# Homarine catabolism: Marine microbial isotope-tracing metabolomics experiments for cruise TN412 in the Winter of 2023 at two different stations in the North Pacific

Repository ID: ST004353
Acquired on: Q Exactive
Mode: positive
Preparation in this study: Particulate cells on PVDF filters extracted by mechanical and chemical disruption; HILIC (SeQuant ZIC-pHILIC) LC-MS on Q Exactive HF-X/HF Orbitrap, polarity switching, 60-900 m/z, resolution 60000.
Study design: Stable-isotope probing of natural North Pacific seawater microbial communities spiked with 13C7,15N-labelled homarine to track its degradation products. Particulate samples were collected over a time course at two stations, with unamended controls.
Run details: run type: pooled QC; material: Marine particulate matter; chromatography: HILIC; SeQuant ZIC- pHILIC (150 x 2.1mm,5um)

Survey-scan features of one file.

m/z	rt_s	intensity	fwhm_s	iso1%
191.957	1426	4.5e4	78	-
102.029	1426	3.6e4	33	-
96.958	1427	1.4e5	48	-
132.966	1427	2.7e5	53	-
114.956	1428	2.2e5	78	-
83.038	1428	9.3e4	7	-
94.546	1430	7.5e4	18	-
98.991	1430	4.4e4	7	-
127.076	1430	3.8e4	6	-
206.934	1431	5.1e4	60	-
102.034	1433	7.1e4	35	-
119.082	1434	2.4e5	5	-
128.118	1434	9.1e4	6	-
88.024	1434	5.6e4	5	-
129.066	1434	4.3e4	8	-
126.103	1435	1.5e5	11	-
99.988	1436	3.0e4	29	-
80.035	1437	4.1e4	6	-
98.978	1437	3.0e4	42	-
100.087	1438	3.3e4	20	-
120.033	1439	7.9e4	65	-
127.075	1439	3.3e4	5	-
140.004	1439	1.7e5	7	-
87.092	1439	1.6e5	6	-
88.024	1439	4.1e4	4	-
101.028	1440	7.1e4	55	-
128.118	1440	6.9e4	4	-
125.096	1440	4.0e4	35	-
117.989	1440	3.2e4	76	-
134.964	1441	5.0e4	71	-
123.117	1442	3.8e4	55	-
83.038	1443	1.1e5	14	-
188.923	1443	5.8e4	82	-
130.933	1444	1.6e5	87	-
120.024	1444	7.6e4	50	-
226.021	1444	5.8e4	98	-
94.546	1445	8.4e4	20	-
136.996	1445	5.9e4	27	-
159.061	1446	4.2e4	64	-
118.986	1446	3.6e4	44	-
128.019	1446	3.0e4	56	-
84.056	1447	2.8e5	114	-
104.071	1447	2.0e5	31	-
140.004	1447	1.8e5	6	-
116.989	1447	1.2e5	13	-
182.078	1447	5.2e4	95	-
86.080	1447	4.5e4	21	-
215.972	1447	3.7e4	38	-
178.023	1447	3.4e4	28	-
134.999	1448	1.6e5	70	-
212.938	1448	9.2e4	57	-
289.984	1448	4.2e4	20	-
229.072	1448	3.2e4	44	-
91.543	1449	1.6e5	100	-
99.532	1449	1.3e5	92	-
214.971	1449	6.9e4	23	-
89.060	1449	3.6e4	68	-
150.976	1449	3.6e4	64	-
74.976	1449	3.2e4	10	-
170.925	1451	4.0e4	22	-
115.956	1451	3.6e4	27	-
98.995	1451	6.5e4	121	-
116.989	1453	8.8e4	8	-
136.000	1453	4.5e4	54	-
83.038	1453	1.1e5	4	-
88.024	1453	7.7e4	16	-
204.942	1453	3.6e4	20	-
137.984	1454	6.6e4	37	-
127.075	1454	3.8e4	17	-
141.091	1455	4.2e4	29	-
165.071	1455	4.2e4	6	-
120.033	1456	8.8e4	31	-
130.086	1456	3.2e4	54	-
120.024	1457	5.5e4	10	-
169.122	1458	3.9e4	62	-
165.051	1458	3.7e4	17	-
199.180	1458	3.3e4	36	-
238.951	1458	3.2e4	50	-
171.102	1458	3.1e4	9	-
159.030	1459	1.8e5	77	-
154.948	1459	1.4e5	64	-
259.147	1459	1.1e5	22	-
215.164	1459	7.5e4	66	-
142.996	1459	7.3e4	56	-
101.985	1459	7.2e4	116	-
151.035	1459	5.8e4	46	-
129.128	1459	4.6e4	32	-
213.281	1459	3.6e4	30	-
149.117	1459	3.4e4	20	-
127.075	1459	3.4e4	4	-
153.091	1459	3.2e4	59	-
214.903	1459	3.1e4	64	-
113.060	1459	3.1e4	60	-
319.115	1459	3.0e4	6	-
77.039	1460	2.0e5	79	-
62.982	1460	1.8e5	8	-
112.062	1460	1.2e5	10	-
318.112	1460	8.1e4	98	-
222.952	1460	7.6e4	30	-
104.908	1460	6.7e4	67	-
